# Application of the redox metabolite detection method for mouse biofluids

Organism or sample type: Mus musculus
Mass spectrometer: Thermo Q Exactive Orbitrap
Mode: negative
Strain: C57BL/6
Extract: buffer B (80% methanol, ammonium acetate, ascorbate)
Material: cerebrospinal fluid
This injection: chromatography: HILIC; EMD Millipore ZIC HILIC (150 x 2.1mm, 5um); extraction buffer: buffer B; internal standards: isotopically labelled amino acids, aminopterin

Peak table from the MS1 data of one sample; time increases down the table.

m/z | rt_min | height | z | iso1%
74.025 | 15.96 | 1.5e4 | - | -
414.846 | 15.99 | 2.6e4 | - | -
159.103 | 15.99 | 2.0e4 | - | -
137.967 | 15.99 | 1.9e4 | - | -
227.129 | 15.99 | 1.6e4 | - | -
310.878 | 16.01 | 3.9e4 | - | -
223.077 | 16.01 | 1.6e4 | - | -
134.047 | 16.04 | 2.9e4 | - | -
212.002 | 16.04 | 2.7e4 | - | -
133.066 | 16.04 | 2.0e4 | - | -
166.051 | 16.04 | 1.7e4 | - | -
167.038 | 16.04 | 1.7e4 | - | -
370.844 | 16.04 | 1.7e4 | - | -
362.855 | 16.04 | 1.6e4 | - | -
126.020 | 16.06 | 2.4e4 | - | -
128.997 | 16.06 | 2.1e4 | - | -
292.892 | 16.08 | 1.8e4 | - | -
135.945 | 16.09 | 2.6e4 | - | -
155.947 | 16.09 | 2.1e4 | - | -
434.843 | 16.09 | 2.0e4 | - | -
188.955 | 16.11 | 2.1e4 | - | -
113.036 | 16.11 | 1.7e4 | - | -
266.151 | 16.11 | 1.5e4 | - | -
96.977 | 16.14 | 6.4e4 | - | -
220.936 | 16.14 | 3.3e4 | - | -
93.019 | 16.14 | 2.8e4 | - | -
227.072 | 16.14 | 2.7e4 | - | -
213.143 | 16.14 | 1.8e4 | - | -
267.233 | 16.14 | 1.8e4 | - | -
139.077 | 16.14 | 1.6e4 | - | -
396.961 | 16.16 | 2.8e4 | - | -
221.182 | 16.16 | 2.8e4 | - | -
130.095 | 16.16 | 1.6e4 | - | -
183.103 | 16.19 | 2.9e4 | - | -
134.047 | 16.21 | 2.3e4 | - | -
152.989 | 16.21 | 1.9e4 | - | -
156.954 | 16.21 | 1.5e4 | - | -
165.997 | 16.24 | 1.9e4 | - | -
166.023 | 16.24 | 1.9e4 | - | -
360.889 | 16.24 | 1.8e4 | - | -
145.014 | 16.24 | 1.7e4 | - | -
416.842 | 16.24 | 1.6e4 | - | -
241.145 | 16.26 | 2.6e4 | - | -
296.883 | 16.26 | 2.4e4 | - | -
173.118 | 16.26 | 1.8e4 | - | -
94.030 | 16.26 | 1.5e4 | - | -
212.075 | 16.29 | 1.9e4 | - | -
199.134 | 16.31 | 2.9e4 | - | -
134.047 | 16.31 | 2.4e4 | - | -
252.944 | 16.31 | 2.3e4 | - | -
434.843 | 16.31 | 1.8e4 | - | -
167.038 | 16.34 | 2.2e4 | - | -
292.892 | 16.34 | 1.8e4 | - | -
96.960 | 16.34 | 1.7e4 | - | -
108.046 | 16.34 | 1.7e4 | - | -
197.958 | 16.34 | 1.6e4 | - | -
197.155 | 16.36 | 1.7e4 | - | -
96.977 | 16.39 | 6.2e4 | - | -
149.010 | 16.39 | 3.8e4 | - | -
178.096 | 16.39 | 2.9e4 | - | -
223.134 | 16.39 | 2.4e4 | - | -
200.958 | 16.39 | 1.9e4 | - | -
123.009 | 16.39 | 1.7e4 | - | -
134.047 | 16.41 | 2.2e4 | - | -
207.139 | 16.41 | 2.1e4 | - | -
157.051 | 16.44 | 2.0e4 | - | -
201.113 | 16.44 | 1.9e4 | - | -
155.947 | 16.44 | 1.5e4 | - | -
94.030 | 16.44 | 1.5e4 | - | -
93.019 | 16.46 | 4.0e4 | - | -
151.077 | 16.46 | 1.7e4 | - | -
152.044 | 16.46 | 1.7e4 | - | -
288.887 | 16.49 | 2.6e4 | - | -
169.087 | 16.51 | 3.8e4 | - | -
392.864 | 16.51 | 3.5e4 | - | -
165.997 | 16.51 | 2.0e4 | - | -
316.883 | 16.51 | 1.9e4 | - | -
145.014 | 16.51 | 1.8e4 | - | -
306.986 | 16.54 | 2.6e4 | - | -
163.077 | 16.54 | 2.3e4 | - | -
125.097 | 16.54 | 1.8e4 | - | -
257.981 | 16.54 | 1.7e4 | - | -
130.051 | 16.54 | 1.6e4 | - | -
238.128 | 16.54 | 1.6e4 | - | -
90.028 | 16.54 | 1.6e4 | - | -
416.947 | 16.54 | 1.5e4 | - | -
93.001 | 16.56 | 4.2e4 | - | -
183.103 | 16.59 | 2.1e4 | - | -
143.035 | 16.59 | 1.8e4 | - | -
269.212 | 16.59 | 1.6e4 | - | -
416.842 | 16.59 | 1.6e4 | - | -
125.024 | 16.59 | 1.5e4 | - | -
152.989 | 16.61 | 2.1e4 | - | -
151.077 | 16.61 | 2.0e4 | - | -
105.056 | 16.61 | 1.8e4 | - | -
213.143 | 16.61 | 1.6e4 | - | -
315.886 | 16.64 | 2.2e4 | - | -
96.985 | 16.64 | 2.0e4 | - | -
139.077 | 16.64 | 1.6e4 | - | -
395.969 | 16.66 | 4.3e4 | - | -
